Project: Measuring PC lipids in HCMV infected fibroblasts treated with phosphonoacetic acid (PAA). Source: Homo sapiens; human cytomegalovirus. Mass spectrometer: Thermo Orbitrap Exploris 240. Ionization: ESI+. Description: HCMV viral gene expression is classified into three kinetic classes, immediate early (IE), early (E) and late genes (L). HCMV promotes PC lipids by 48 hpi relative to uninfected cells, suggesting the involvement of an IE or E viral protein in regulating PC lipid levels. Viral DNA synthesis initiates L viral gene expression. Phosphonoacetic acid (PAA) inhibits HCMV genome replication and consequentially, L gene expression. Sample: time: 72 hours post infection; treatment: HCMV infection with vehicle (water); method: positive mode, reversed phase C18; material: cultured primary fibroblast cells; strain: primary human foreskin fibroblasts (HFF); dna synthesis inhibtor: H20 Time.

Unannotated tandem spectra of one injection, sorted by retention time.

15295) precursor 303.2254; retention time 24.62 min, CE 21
57.1125 44;
57.9643 42;
67.0633 39;
83.3821 44;
102.1276 100;
103.6636 45;
126.4746 47;
165.3080 42;
213.6649 44;
218.3323 39;
256.3741 42

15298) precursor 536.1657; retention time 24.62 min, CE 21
191.1660 33;
281.0515 43;
299.0618 71;
496.7184 37;
536.1642 100

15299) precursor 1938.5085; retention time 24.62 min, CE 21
182.9900 81;
256.3759 85;
302.3597 75;
557.3008 83;
676.2217 82;
866.3232 81;
1093.6044 85;
1189.5339 78;
1320.0746 82;
1528.7917 100

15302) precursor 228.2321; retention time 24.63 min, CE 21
68.9668 6;
150.9001 6;
154.9626 7;
202.0896 9;
228.2322 100

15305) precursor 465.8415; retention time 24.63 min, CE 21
66.0512 38;
391.0684 47;
406.7927 100;
424.8018 44

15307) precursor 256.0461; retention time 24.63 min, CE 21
82.9746 6;
130.9664 6;
147.0235 7;
194.0089 60;
256.0461 100

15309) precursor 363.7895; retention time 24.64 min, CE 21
126.8707 89;
180.1864 89;
232.1879 96;
311.2013 100;
318.7902 97

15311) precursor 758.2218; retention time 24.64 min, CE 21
82.0031 2;
107.0881 2;
149.0449 8;
167.0556 6;
221.0847 8;
225.0429 7;
239.0950 9;
281.0511 12;
285.0093 3;
299.0619 34;
341.0176 6;
355.0704 16;
359.0289 16;
394.2215 3;
415.0359 16;
429.0887 15;
503.1073 15;
541.3878 2;
758.2217 100

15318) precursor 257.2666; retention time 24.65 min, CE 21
70.0123 7;
86.8697 6;
90.9044 7;
139.9118 7;
189.1604 7;
200.0380 7;
203.0854 38;
231.8737 7;
257.2669 100

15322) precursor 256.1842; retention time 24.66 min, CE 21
194.0094 15;
203.0850 10;
256.1841 100

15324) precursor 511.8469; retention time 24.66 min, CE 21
70.7772 16;
83.8209 17;
128.6769 19;
203.0854 100;
304.9221 20;
320.8520 17

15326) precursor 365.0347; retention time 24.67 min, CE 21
58.5962 25;
59.7288 27;
60.5177 26;
64.6537 32;
71.6295 28;
196.4639 26;
248.9140 46;
280.9406 27;
365.0336 100

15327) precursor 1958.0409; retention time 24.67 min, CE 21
168.9860 14;
176.9841 16;
203.0856 100;
219.4028 16;
501.4703 15;
776.3951 15

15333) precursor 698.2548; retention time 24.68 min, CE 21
167.0553 19;
195.2357 16;
221.0841 40;
239.0950 42;
273.2949 15;
295.1032 55;
299.0618 23;
312.0063 15;
353.7762 15;
369.1217 45;
421.2981 19;
698.2540 100

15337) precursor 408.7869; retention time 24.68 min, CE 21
202.0776 100;
203.0844 21;
308.8077 17;
318.7921 83;
355.8081 21;
363.7894 24;
408.7897 37

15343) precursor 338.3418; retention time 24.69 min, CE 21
70.8904 12;
173.8300 11;
202.0775 81;
203.0852 14;
338.3418 100

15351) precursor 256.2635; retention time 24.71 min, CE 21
52.8970 1;
137.9051 1;
194.0092 8;
202.0774 6;
203.0855 1;
256.2634 100

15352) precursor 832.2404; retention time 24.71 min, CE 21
104.8537 5;
132.1571 5;
149.0449 7;
202.0776 31;
221.0843 13;
281.0515 9;
299.0619 21;
305.1600 5;
345.8553 5;
355.0698 58;
359.0284 12;
415.0375 8;
430.5224 5;
542.6530 6;
720.5845 6;
724.6059 5;
832.2394 100

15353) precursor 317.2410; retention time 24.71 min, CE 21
102.1278 81;
114.9338 20;
134.0443 19;
146.8971 19;
202.0779 100;
203.0840 23;
232.9391 18

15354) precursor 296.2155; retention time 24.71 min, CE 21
51.9460 5;
53.0423 6;
61.0306 7;
90.9767 25;
125.1075 20;
153.0641 5;
202.0777 43;
207.1856 47;
261.7202 6;
296.2153 100

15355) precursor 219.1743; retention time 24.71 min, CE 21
85.0557 6;
202.0772 33;
203.0847 7;
219.1742 100

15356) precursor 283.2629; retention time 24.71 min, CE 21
89.9314 16;
139.9494 15;
192.9636 15;
202.0776 100;
203.0839 17;
214.2045 15;
239.2524 15;
283.2628 50

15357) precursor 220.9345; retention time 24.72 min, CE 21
81.0873 17;
87.0489 15;
90.9767 58;
90.9803 14;
129.1714 14;
133.8730 14;
134.9899 19;
191.9030 18;
202.0777 100;
203.0830 20

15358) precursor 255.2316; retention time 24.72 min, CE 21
56.0669 14;
68.0635 14;
133.1709 13;
194.0093 60;
202.0775 100;
203.0846 26;
220.0076 13;
222.8665 15;
249.1917 13;
255.2317 53

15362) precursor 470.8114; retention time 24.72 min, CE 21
105.8482 44;
130.1427 49;
142.9911 47;
275.1430 48;
363.7897 100;
408.7873 85

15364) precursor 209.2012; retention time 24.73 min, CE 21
50.9643 2;
148.9306 2;
149.0226 2;
203.0853 21;
209.2012 100

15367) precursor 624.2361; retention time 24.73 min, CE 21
76.9369 31;
102.9774 36;
122.9597 30;
164.8268 30;
174.9821 36;
221.0861 37;
225.0433 36;
239.0954 43;
267.1732 38;
295.1029 58;
299.0623 40;
348.0441 29;
366.4438 38;
369.1212 36;
387.8396 31;
624.2350 100

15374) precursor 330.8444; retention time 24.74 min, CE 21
50.9190 32;
157.9010 40;
165.0440 36;
261.2121 33;
283.2454 43;
330.8451 100

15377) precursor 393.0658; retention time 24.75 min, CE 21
70.9412 9;
89.9632 8;
149.0232 12;
150.0264 17;
203.0854 100;
256.9887 9;
290.9610 14;
302.8198 12;
308.9723 15;
320.8321 12;
393.0663 39

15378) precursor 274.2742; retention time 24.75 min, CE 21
124.9015 11;
131.8812 12;
274.2741 100

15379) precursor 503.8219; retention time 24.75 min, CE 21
55.0500 8;
102.9471 8;
185.0770 9;
203.0858 100;
225.2057 8;
298.8273 9

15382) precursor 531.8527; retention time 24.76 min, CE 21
76.9492 83;
189.1916 89;
283.0954 95;
391.3070 100;
521.5524 100

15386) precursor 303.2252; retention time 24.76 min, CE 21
64.9602 27;
102.1278 100;
151.2001 33;
191.1337 31;
224.8267 28

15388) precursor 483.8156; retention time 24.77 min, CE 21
56.9186 99;
69.9507 98;
129.0255 92;
463.0614 100

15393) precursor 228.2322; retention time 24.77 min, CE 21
87.8689 6;
164.1672 6;
203.0855 37;
228.2324 100

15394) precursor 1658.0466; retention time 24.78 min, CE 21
203.0854 100;
209.5560 19;
232.6362 19;
320.9945 16;
652.3249 17;
681.7402 19;
853.4181 21;
1159.3308 15;
1188.4711 18

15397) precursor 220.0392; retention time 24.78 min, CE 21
54.0571 73;
78.9832 76;
183.1010 65;
205.1590 100

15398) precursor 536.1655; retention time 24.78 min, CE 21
106.8629 28;
198.8914 24;
277.2960 26;
293.9835 25;
299.0615 89;
356.2167 29;
364.7874 25;
390.7920 28;
415.0380 30;
468.4117 30;
536.1649 100

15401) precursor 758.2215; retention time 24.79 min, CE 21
149.0450 8;
167.0557 9;
203.0859 17;
221.0845 5;
225.0427 6;
239.0949 10;
281.0509 14;
298.2318 3;
299.0618 32;
340.7233 3;
341.0184 6;
355.0700 11;
359.0286 18;
374.8452 3;
389.2148 2;
409.8034 3;
415.0358 14;
429.0891 12;
475.9996 3;
503.1072 15;
531.3926 2;
646.5046 2;
758.2212 100

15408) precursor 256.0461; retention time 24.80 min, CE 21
52.0486 8;
88.0758 11;
194.0094 74;
256.0460 100
